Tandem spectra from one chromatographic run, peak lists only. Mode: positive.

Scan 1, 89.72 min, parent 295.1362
    mass=185.2127; int=100
    mass=263.7859; int=69
    mass=249.2601; int=53
    mass=113.1340; int=51
    mass=201.1877; int=49
    mass=276.3270; int=48
    mass=83.0708; int=33
    mass=242.0305; int=32
    mass=106.9246; int=29

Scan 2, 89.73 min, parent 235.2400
    mass=193.0892; int=100
    mass=132.1723; int=62
    mass=207.2422; int=21
    mass=176.1370; int=21
    mass=165.1558; int=12
    mass=174.1260; int=11
    mass=161.2012; int=9
    mass=193.9515; int=8
    mass=137.0931; int=7
    mass=112.1307; int=7
    mass=108.0526; int=6
    mass=151.1926; int=6
    mass=208.1740; int=5
    mass=154.0747; int=5
    mass=199.1903; int=4

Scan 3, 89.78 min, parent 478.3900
    mass=419.8524; int=100
    mass=322.9142; int=33
    mass=360.8383; int=30
    mass=418.8550; int=28
    mass=304.9036; int=14
    mass=359.8432; int=6

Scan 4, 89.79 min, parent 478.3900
    mass=460.5113; int=100
    mass=461.4185; int=60
    mass=420.2402; int=45
    mass=459.5605; int=35
    mass=394.1594; int=29
    mass=419.2596; int=29
    mass=360.9659; int=25
    mass=393.1411; int=19
    mass=436.3474; int=19
    mass=418.3874; int=19
    mass=421.2687; int=17
    mass=392.0712; int=13
    mass=432.4760; int=11
    mass=434.4267; int=11
    mass=357.3183; int=11
    mass=415.3760; int=9
    mass=334.0706; int=9
    mass=406.7749; int=9

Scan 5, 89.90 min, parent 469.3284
    mass=451.3291; int=100
    mass=409.4349; int=56
    mass=452.5261; int=40
    mass=384.3195; int=21
    mass=385.2459; int=21
    mass=329.4003; int=19
    mass=411.3892; int=17
    mass=427.4830; int=17
    mass=425.5218; int=16
    mass=213.1355; int=14
    mass=410.2980; int=11
    mass=352.3909; int=9
    mass=367.4169; int=7
    mass=387.2227; int=6
    mass=357.3394; int=6
    mass=412.3216; int=6
    mass=382.3421; int=6
    mass=453.2573; int=5

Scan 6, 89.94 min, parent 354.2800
    mass=103.1331; int=100
    mass=175.1378; int=65
    mass=337.3657; int=44

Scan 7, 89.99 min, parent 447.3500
    mass=289.1332; int=100
    mass=141.1356; int=46
    mass=431.2382; int=29
    mass=429.4442; int=27
    mass=307.2964; int=24
    mass=387.2820; int=9
    mass=235.2700; int=7
    mass=389.3705; int=5
    mass=403.2756; int=4
    mass=362.3273; int=4
    mass=335.3963; int=3

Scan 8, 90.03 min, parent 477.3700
    mass=460.4632; int=100
    mass=419.3496; int=53
    mass=393.2199; int=25
    mass=468.8160; int=23
    mass=418.3837; int=22
    mass=433.2415; int=21
    mass=392.3526; int=19
    mass=435.7044; int=16
    mass=389.4757; int=12
    mass=403.4306; int=11
    mass=442.7789; int=10
    mass=441.6696; int=9
    mass=395.4088; int=9
    mass=343.4258; int=8
    mass=405.4856; int=8
    mass=371.4000; int=8
    mass=420.1943; int=8
    mass=361.4232; int=8

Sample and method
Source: Homo sapiens
MS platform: LTQ Orbitrap Velos
Sample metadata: treatment: icMERS-CoV infection; time: 12 h; method: lipidomics LC-MS/MS positive mode, HSS T3 column, LTQ Orbitrap Velos; material: primary human airway epithelial cells
Project: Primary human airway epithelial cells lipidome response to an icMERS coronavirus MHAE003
